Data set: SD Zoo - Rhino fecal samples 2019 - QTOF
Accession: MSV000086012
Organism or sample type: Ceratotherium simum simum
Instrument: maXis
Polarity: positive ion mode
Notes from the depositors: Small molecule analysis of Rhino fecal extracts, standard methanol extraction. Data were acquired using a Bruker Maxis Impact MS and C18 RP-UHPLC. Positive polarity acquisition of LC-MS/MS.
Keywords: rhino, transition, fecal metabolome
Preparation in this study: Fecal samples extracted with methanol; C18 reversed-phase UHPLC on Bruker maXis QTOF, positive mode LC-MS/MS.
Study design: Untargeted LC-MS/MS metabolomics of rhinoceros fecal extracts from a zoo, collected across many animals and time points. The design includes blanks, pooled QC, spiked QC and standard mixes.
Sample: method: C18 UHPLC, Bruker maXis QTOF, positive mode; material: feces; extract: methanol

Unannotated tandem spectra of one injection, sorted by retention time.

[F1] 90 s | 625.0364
622.0286 100
623.0316 21
540.0060 12
477.9893 5
558.0179 4
393.9712 3
475.9948 3
455.9868 3
541.0073 2

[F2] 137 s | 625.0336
622.0287 100
623.0329 18
540.0067 13
477.9901 5
558.0168 5
475.9941 3
393.9704 3
455.9882 3

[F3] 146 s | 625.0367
622.0288 100
623.0319 18
540.0065 13
477.9908 5
558.0172 4
475.9940 3
393.9716 3
455.9893 2
413.9767 2

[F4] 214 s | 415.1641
245.0695 100
263.0804 85
227.0583 56
209.0482 17
246.0729 11
228.0618 9
281.0930 7
264.0840 6
415.1623 5
189.0466 5
191.0353 3
267.1172 3
171.0307 3
265.0818 3
181.0853 2
247.0714 2

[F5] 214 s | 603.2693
415.1632 100
263.0807 62
245.0705 49
416.1674 20
227.0594 18
264.0874 7
433.1742 6
265.0876 4
413.1798 4
281.0936 4
228.0643 3
417.1671 3
419.1537 3
267.0774 3
246.0763 2
370.0486 2
395.1416 2
337.1557 2
353.1549 2
356.1426 2

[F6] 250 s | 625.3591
622.0294 100
623.0317 23
540.0076 15
477.9901 6
558.0182 4
393.9716 4
455.9889 3
541.0113 3
475.9965 3
415.9733 3
468.2476 2
413.9776 2
593.3317 2

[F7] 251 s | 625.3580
622.0285 100
623.0313 24
540.0053 12
558.0170 5
477.9884 4
393.9724 3
455.9888 3
475.9967 2
541.0083 2

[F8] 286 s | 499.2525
305.1267 100
287.1158 69
269.1058 45
306.1306 15
288.1191 15
499.2558 11
267.1201 10
323.1369 9
251.0936 7
270.1101 7
251.1192 6
307.1427 6
324.1430 5
123.0400 5
197.0782 5
223.0943 5
257.1018 4
181.0836 4
235.1310 4
271.1102 3
195.1024 3
183.0675 3
310.1714 3
239.1182 3
121.0611 3
238.1161 3

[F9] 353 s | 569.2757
569.2766 100
523.2353 4
123.0412 4
179.1057 4
123.0800 3
237.1096 3
137.0582 3
567.2521 3
181.0829 2
189.0432 2
267.1206 2
209.0754 2
179.0685 2
165.0504 2
497.2640 2
279.1582 2
203.1072 2
311.1461 2
121.0620 2
149.0964 2
541.2723 2
525.2066 2
175.0256 2
326.1626 2
211.0909 2
524.2311 2
157.0143 1
279.1158 1

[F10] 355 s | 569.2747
569.2781 100
123.0414 22
181.0864 12
179.0681 10
193.0865 9
107.0871 8
137.0576 8
337.1057 8
381.1871 7
210.0795 7
567.2717 6
267.1201 6
211.0928 6
237.1093 6
253.1071 6
255.1227 5
567.2324 5
251.1286 5
369.1891 5
307.1107 5
165.0869 5
253.1332 5
295.1545 5
177.0900 5
273.1620 5
329.1561 5
179.1068 5
282.1404 4

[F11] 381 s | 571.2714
569.2767 100
123.0419 24
237.1105 18
397.2022 16
181.0822 14
251.1243 12
253.1046 11
265.1023 11
211.0902 10
197.0775 9
235.1271 9
137.0567 9
313.1614 8
568.2789 7
123.0771 7
195.1007 7
281.1341 6
569.1589 6
277.1453 6
179.0685 6
187.1099 6
255.1262 6
541.2674 6
261.1059 5
341.1574 5
409.2022 5

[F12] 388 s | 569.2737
569.2743 100
123.0428 34
567.2622 17
237.1070 9
123.0819 9
137.0559 8
197.0812 8
209.0780 8
541.2747 7
235.1252 6
551.2732 6
567.3287 5
221.1560 5
181.0858 5
221.1237 5
223.0960 5
177.0912 5
183.0679 5
291.1558 5
249.1153 5
283.1159 5
121.0616 5
179.0706 5
367.1814 4
251.0912 4
275.1262 4
295.1514 4
161.0914 4

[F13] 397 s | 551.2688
551.2672 100
123.0407 8
549.3333 7
479.2776 6
193.0856 6
137.0955 5
521.2479 5
295.1487 4
195.1000 4
279.1220 4
163.0722 4
333.1630 4
205.0820 4
97.0674 4
520.2460 4
137.0556 3
249.1069 3
221.1160 3
549.2671 3
237.1078 3
181.0814 3
271.1201 3
491.3057 3

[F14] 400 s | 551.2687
551.2659 100
123.0406 17
137.0571 10
549.3307 9
195.0949 9
293.1395 8
159.1178 8
123.0806 7
305.1639 6
549.2565 6
197.0769 6
249.1848 6
182.0870 6
237.1052 6
177.0874 6
238.1107 6
193.0403 5
211.0926 5
106.8471 5
221.1168 5
265.1020 5

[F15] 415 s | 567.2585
565.2449 100
567.2594 45
537.2552 5
523.2751 4
539.2712 4
223.0949 4
197.0780 4
207.1004 3
506.2392 3
211.0911 3
493.2529 3
193.0841 3
249.1139 3
97.0652 2
564.3273 2
137.0580 2
267.1229 2
524.2781 2
538.2287 2
507.2271 2

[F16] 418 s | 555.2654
553.2815 100
555.2617 35
123.0421 10
552.2668 8
195.0962 7
309.1644 7
311.1479 7
553.3627 7
181.0853 7
295.1500 7
209.0766 6
464.2226 5
495.2601 5
523.2681 4
183.0607 4
524.2818 4
193.0832 4
197.0810 4
327.1424 4
525.2887 4
453.2649 4
177.0881 4
337.1609 4
137.0612 4
535.2758 4
223.0914 4
251.1327 4
267.1215 4

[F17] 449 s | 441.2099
123.0406 100
221.1138 98
251.1231 90
237.1082 85
137.0582 83
181.0820 79
121.0641 71
311.1451 61
239.0979 59
179.1053 59
197.0772 56
147.1161 54
253.1048 51
123.0787 51
179.0696 51
109.1056 50
439.2316 50
183.0663 48
209.0796 46
133.1028 44
237.1492 43
278.1404 43
223.0926 41
313.1593 41
95.0858 39
168.1019 39
139.0745 37
149.0979 36

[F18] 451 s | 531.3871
531.3881 100
123.0417 14
255.1176 11
237.1089 9
197.0800 6
179.1037 6
193.0813 5
138.0596 5
267.1232 5
211.0966 5
329.1590 4
159.1176 4
237.1516 4
529.3193 4
179.0716 4
209.0800 4
181.0846 4
133.1031 3
475.3437 3
139.0703 3
268.1228 3
110.0675 3
191.0656 3
283.1161 3
297.1235 3
307.1523 3
253.0986 3
235.0927 3

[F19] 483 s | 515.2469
123.0403 100
181.0840 99
137.0591 78
237.1100 73
197.0792 72
325.1612 61
255.1221 53
211.0958 50
195.1012 45
179.0725 44
177.0904 42
209.0763 41
179.1066 40
327.1814 38
193.0848 37
165.0538 35
267.1211 35
223.0928 33
311.1472 32
297.1290 32
367.1850 30
449.2720 27
183.0599 26
191.1040 26
251.1287 25
385.1829 25
121.0610 23
210.0830 23

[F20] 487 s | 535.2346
535.2361 100
123.0413 16
489.2377 10
181.0844 9
197.0771 8
475.2171 7
507.2430 7
109.0992 6
237.1114 6
193.0829 6
137.0571 6
508.2398 5
255.1201 5
463.2459 4
476.2134 4
271.1158 4
179.1057 4
533.3790 4
533.2624 4
448.2307 4
533.4149 3
279.1505 3
462.2497 3
491.2519 3
123.0772 3
223.0940 3
195.0974 3
291.2213 3

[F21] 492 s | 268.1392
238.1284 100
202.0998 57
209.1060 36
216.1006 33
195.0920 31
210.1136 25
224.1111 24
230.1108 14
217.1204 14
223.1055 13
201.0928 12
203.1069 12
188.0856 11
196.1017 11
204.1163 11
231.1192 10
197.1064 10
211.1242 9
194.0821 8
218.1241 8
208.0998 7
239.1315 6
233.1375 6
189.0905 6
182.0858 5
245.1337 5
200.0751 5
225.1097 4

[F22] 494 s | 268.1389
238.1276 100
209.1069 66
202.0990 61
216.0975 31
224.1135 30
217.1215 28
210.1131 28
223.1049 25
203.1053 22
195.0908 21
204.1132 15
197.1053 12
218.1256 11
231.1205 10
201.0901 10
205.1230 9
219.1371 9
187.0753 9
189.0905 9
211.1212 9
188.0822 8
233.1351 7
207.0881 6
239.1320 6
196.1014 6
221.1074 6
208.0983 6
225.1359 5

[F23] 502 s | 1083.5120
535.2704 100
536.2766 35
537.2840 12
538.2858 4
197.0787 3
549.2424 2

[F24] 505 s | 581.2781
581.2747 100
123.0415 20
181.0846 16
550.2599 15
579.3095 12
553.2841 11
551.2577 11
209.0800 11
549.2484 10
323.1479 9
335.1829 9
251.1273 9
183.0623 8
179.0681 8
309.1647 8
281.1358 8
263.1226 8
113.0619 7
139.0751 7
153.0547 7
265.1085 7
341.1641 7
295.1516 7
279.1187 7
182.0877 7
395.2043 7
329.1606 6
578.3682 6

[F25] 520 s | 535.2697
535.2709 100
123.0423 12
255.1184 7
197.0767 6
237.1115 5
137.0587 5
181.0814 5
507.2743 5
533.2648 5
239.0916 4
123.0790 4
532.3997 4
463.2776 4
251.1323 3
533.3378 3
179.1082 3
291.1180 3
477.2508 3
476.2628 3
533.3808 3
233.1115 3
329.1644 3
235.1281 3
191.0663 3
211.0954 2
447.2227 2
311.1459 2
193.1212 2

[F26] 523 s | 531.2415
123.0410 100
137.0573 94
529.4202 88
197.0753 64
181.0833 58
209.0777 46
281.1352 39
121.0627 37
255.1229 36
221.1181 33
139.0772 31
179.1077 29
311.1501 25
529.3274 24
211.0963 23
267.1178 23
253.1078 22
327.1383 22
403.1906 22
265.0991 21
177.0879 21
249.1107 20
251.1209 20
341.1566 19
179.0664 18
153.0516 18
309.1661 18
329.1513 18

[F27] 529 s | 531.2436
123.0417 100
255.1214 58
197.0785 51
529.4223 49
209.0792 45
195.1002 44
181.0819 44
137.0575 40
179.0681 36
237.1071 30
473.3956 30
193.0835 28
139.0730 27
269.1310 26
267.1174 24
329.1567 23
211.0924 23
529.3564 22
293.1716 21
239.1295 19
251.0885 19
339.1730 19
221.1132 19
399.2033 18
283.1123 18
327.1408 17
253.1004 16
528.2674 15

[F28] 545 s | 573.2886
123.0410 100
181.0841 55
197.0790 42
255.1203 37
137.0574 34
195.0974 32
571.4445 27
573.2919 26
183.0634 24
237.1115 24
329.1537 22
223.0946 20
295.1500 19
269.1366 16
251.1246 16
267.1193 15
211.0943 15
325.1598 15
253.1011 15
383.2070 15
571.2997 14
193.0828 13
515.4298 13
281.1388 12
164.0783 12
235.1319 11
209.0779 11
251.0875 11

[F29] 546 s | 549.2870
549.2863 100
123.0396 18
523.3053 18
435.2536 16
137.0577 14
193.0854 13
181.0830 12
547.3912 11
209.0789 11
521.2936 11
437.2690 8
447.2158 7
165.0544 7
197.0797 7
323.1443 7
547.3223 7
135.1160 7
546.4739 7
221.1146 6
449.2272 6
153.0528 6
191.0686 6
349.1587 6
489.3348 6
253.1401 6
297.1313 6
522.2570 6
267.1161 6

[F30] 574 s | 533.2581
123.0427 100
255.1212 60
137.0577 56
197.0787 52
211.0934 42
181.0818 38
179.0674 31
531.4416 27
165.0511 23
531.3892 21
195.0968 20
271.1161 20
223.0934 19
237.1102 18
183.0628 18
151.0745 16
239.1253 16
269.1387 15
531.3409 15
267.1186 15
403.1936 15
251.1254 14
530.4141 14
138.0650 14
209.0807 14
193.0867 14
329.1573 14
283.1162 13

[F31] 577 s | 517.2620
123.0422 100
515.4449 81
137.0578 62
181.0843 50
255.1184 48
237.1089 45
197.0770 38
195.0988 35
517.2619 29
183.0648 26
121.0623 24
211.0944 23
311.1492 23
223.0943 23
209.0784 21
138.0634 18
515.2795 18
193.0828 17
459.4197 16
515.2493 16
179.0651 16
325.1618 16
515.3612 14
307.1514 13
235.1322 12
293.1758 12
177.0885 12
271.1117 12

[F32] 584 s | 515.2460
123.0419 100
181.0837 57
255.1197 55
137.0567 54
197.0780 52
121.0631 43
237.1097 40
325.1636 34
267.1231 31
513.2682 28
195.0972 28
193.0855 27
209.0785 27
179.0677 26
251.1246 25
211.0964 25
223.0929 24
283.1125 24
269.1367 24
253.1043 24
311.1465 23
183.0636 23
387.1993 22
295.1512 21
165.0524 20
207.0992 19
139.0718 17
329.1596 16

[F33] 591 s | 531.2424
529.4595 100
123.0413 56
255.1211 41
137.0575 29
181.0819 23
197.0798 22
179.0682 22
329.1607 18
209.0768 17
193.0830 16
195.0968 16
179.1024 16
269.1331 13
253.1088 13
251.1260 12
211.0939 12
267.1208 12
271.1133 11
183.0633 11
221.1113 9
399.2039 9
343.1719 9
283.1132 8
237.1095 8
153.0533 8
209.1152 8
165.0500 8
295.1495 7

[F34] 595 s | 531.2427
529.4583 100
123.0429 66
197.0788 54
195.0986 47
255.1187 46
181.0822 36
137.0575 30
209.0786 29
267.1205 26
237.1085 25
211.0941 25
253.1054 21
271.1161 21
529.3439 20
121.0651 18
165.0518 17
221.1125 17
183.0626 17
325.1582 16
343.1738 16
251.1253 15
529.2668 15
179.0697 14
193.0836 14
339.1750 14
329.1561 13
529.3964 13
239.1241 13

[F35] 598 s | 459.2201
123.0417 100
137.0569 74
183.0621 66
181.0827 57
255.1192 56
197.0785 51
237.1086 37
269.1340 37
121.0627 31
138.0662 29
195.0984 29
457.3198 24
329.1578 23
209.0766 22
179.0680 20
251.1241 20
177.0871 18
253.1402 17
211.0935 15
193.0823 15
457.2421 15
223.0945 14
165.0528 13
139.0713 13
207.0972 12
80.0239 12
237.1429 11
124.0464 11

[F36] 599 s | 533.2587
123.0419 100
197.0785 84
137.0571 82
211.0939 50
181.0849 48
255.1189 48
179.0681 41
531.3306 33
195.0965 31
221.1142 31
531.3791 27
530.4526 26
223.0964 26
531.4694 25
237.1083 24
209.0799 24
329.1556 24
269.1335 22
183.0628 22
239.0897 22
531.2810 21
165.0527 21
123.0798 19
271.1156 19
279.1194 19
121.0626 18
531.2432 18
253.1052 18

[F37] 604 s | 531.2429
123.0415 100
181.0829 64
255.1214 48
137.0564 45
195.0991 35
197.0785 34
529.4624 29
209.0796 24
267.1212 23
223.0974 22
211.0923 22
271.1140 18
138.0653 17
529.3712 17
179.0672 17
529.2637 17
165.0506 16
269.1351 16
251.1274 16
193.0840 15
121.0631 14
237.1096 14
239.1257 14
329.1573 13
183.0612 13
285.1311 12
325.1615 12
279.1263 12

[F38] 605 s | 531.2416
123.0416 100
137.0578 56
181.0840 53
255.1199 52
197.0770 46
209.0787 36
529.4212 29
267.1198 28
237.1080 27
529.4603 27
193.0853 26
195.0977 25
211.0948 23
183.0611 22
329.1582 22
179.0701 19
223.0938 18
251.1240 18
339.1771 17
221.1160 15
253.1054 15
311.1451 15
529.2579 14
179.1049 14
239.1239 13
343.1690 11
341.1552 11
165.0531 11

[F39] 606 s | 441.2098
123.0415 100
181.0841 81
137.0577 53
237.1096 53
193.0846 38
255.1206 38
209.0792 38
121.0614 34
439.2258 32
195.0992 32
179.0679 31
183.0643 31
223.0958 30
311.1422 28
267.1209 27
165.0517 27
163.0729 25
251.1249 25
237.1464 24
295.1538 24
235.1314 23
197.0795 21
179.1038 21
221.1170 21
177.0881 20
283.1158 16
293.1342 16
123.0797 16

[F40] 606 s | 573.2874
123.0419 100
181.0829 92
237.1096 71
197.0780 66
195.0998 66
137.0571 51
209.0785 50
329.1587 48
255.1201 48
295.1512 36
573.2872 34
211.0935 31
311.1455 31
313.1646 29
165.0529 27
223.0923 27
325.1605 27
571.4695 26
251.1273 24
271.1173 23
269.1391 23
253.1435 22
267.1184 22
235.1297 22
193.0857 21
239.1247 21
183.0657 21
327.1393 21

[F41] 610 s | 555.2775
123.0416 100
181.0836 61
237.1093 57
195.0998 46
295.1508 44
137.0574 43
179.0683 39
197.0777 36
251.1259 33
553.5453 27
267.1231 27
235.1319 26
253.1014 25
311.1477 23
555.2773 23
223.0916 22
553.2736 22
193.0789 20
369.1873 19
309.1619 19
163.0715 19
255.1173 18
121.0616 18
313.1586 17
307.1533 17
209.0782 17
269.1388 17
329.1552 16

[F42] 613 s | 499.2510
123.0413 100
181.0824 81
237.1101 62
195.0977 57
255.1188 49
197.0798 37
137.0572 36
121.0622 36
209.0795 35
295.1501 35
223.0940 30
251.0884 28
193.0817 27
267.1180 24
239.0905 24
177.0878 24
253.1394 24
251.1247 23
499.2474 22
235.1330 22
179.1028 22
179.0681 21
165.0522 20
309.1665 19
497.2320 19
205.0823 18
307.1553 16
311.1503 16

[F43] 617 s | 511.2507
123.0425 100
209.0781 71
237.1087 48
181.0827 44
267.1192 41
193.0831 38
165.0536 33
511.2492 31
251.1247 31
137.0582 30
195.0990 30
179.0696 29
509.2642 28
255.1225 26
295.1513 24
253.1050 24
223.0931 24
509.2986 23
235.1274 22
177.0891 22
283.1141 21
279.1199 21
325.1572 19
207.0986 19
179.1054 18
269.1341 18
309.1322 18
307.1529 17

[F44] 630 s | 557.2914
123.0413 100
181.0850 52
237.1097 40
195.0983 40
197.0793 38
137.0571 31
255.1205 31
295.1530 31
209.0785 27
253.1060 25
267.1191 24
235.1326 22
251.1240 21
557.2891 21
183.0624 19
223.0915 19
177.0893 19
211.0926 19
351.1740 18
253.1391 18
179.1021 17
193.0844 16
311.1442 16
239.1278 14
221.1152 14
163.0741 13
555.3146 13
179.0681 13

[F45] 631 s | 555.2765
123.0415 100
181.0833 76
237.1091 50
195.0980 45
193.0851 35
197.0782 34
137.0570 30
253.1053 30
209.0786 30
179.0665 28
223.0938 28
179.1033 27
255.1197 27
295.1517 27
235.1292 25
251.1263 24
211.0933 24
295.1135 22
553.5457 21
311.1443 20
555.2760 20
267.1192 20
553.2914 20
239.0884 20
121.0616 18
183.0642 18
165.0530 18
313.1622 18

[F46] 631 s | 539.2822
123.0419 100
237.1093 62
181.0838 43
235.1299 35
193.0823 34
295.1506 33
197.0791 30
537.2729 30
177.0886 29
137.0575 29
209.0763 27
223.0934 25
267.1223 24
221.1142 24
195.0993 21
293.1664 20
255.1195 19
351.1750 18
537.3386 18
179.0673 17
309.1631 17
293.1364 17
163.0729 17
277.1397 17
179.1035 17
307.1554 17
211.0938 15
253.1421 14

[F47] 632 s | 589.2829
137.0572 100
123.0411 91
255.1195 73
181.0826 64
197.0775 63
237.1106 57
329.1543 54
311.1476 42
587.5446 35
313.1586 34
269.1357 33
251.1248 30
325.1662 30
193.0832 30
211.0943 28
179.0683 24
587.4633 24
209.0760 24
195.0990 23
253.1426 23
207.0968 22
239.1251 21
271.1120 21
253.1063 21
323.1433 21
267.1226 20
295.1536 20
183.0625 19

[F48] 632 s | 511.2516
123.0413 100
181.0827 54
237.1100 54
223.0928 44
267.1188 42
209.0779 42
137.0563 40
197.0775 35
195.0986 33
193.0838 33
139.0732 32
221.1149 31
211.0944 30
251.1255 29
325.1602 28
509.2900 27
282.2787 26
254.2469 25
293.1380 24
323.1519 23
179.0673 23
509.2386 23
251.0902 23
511.2458 20
279.1578 19
367.1749 17
235.1274 17
163.0738 17

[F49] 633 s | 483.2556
123.0411 100
237.1103 72
181.0833 72
483.2566 45
209.0768 41
481.2547 39
295.1503 38
195.0984 38
137.0567 34
223.0925 32
235.1314 29
353.1931 29
193.0848 26
239.0895 25
251.1245 25
179.0678 24
197.0788 24
165.0530 22
179.1033 22
255.1206 22
183.0614 21
221.1140 21
177.0884 19
163.0743 18
311.1477 18
267.1196 18
121.0640 17
351.1762 17

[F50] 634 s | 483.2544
123.0414 100
181.0837 56
237.1096 55
295.1512 45
197.0773 44
209.0785 40
195.0995 39
137.0585 37
179.1043 36
223.0940 35
481.2582 35
483.2566 35
255.1221 31
251.1232 29
235.1298 28
221.1149 27
351.1785 25
177.0884 25
267.1161 24
121.0627 24
353.1991 23
193.0826 22
179.0691 22
253.1388 21
293.1349 21
265.1039 20
253.1015 20
293.1729 19

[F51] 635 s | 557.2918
123.0406 100
181.0830 83
237.1093 63
195.0991 51
295.1522 49
209.0785 46
193.0823 41
235.1282 39
137.0564 38
179.0680 36
557.2932 35
197.0770 35
255.1179 34
311.1466 34
555.2788 34
239.1255 33
223.0937 32
183.0621 30
555.3121 30
251.1277 28
165.0517 27
239.0896 26
293.1376 25
221.1163 25
313.1609 25
329.1565 24
269.1338 23
253.1037 23
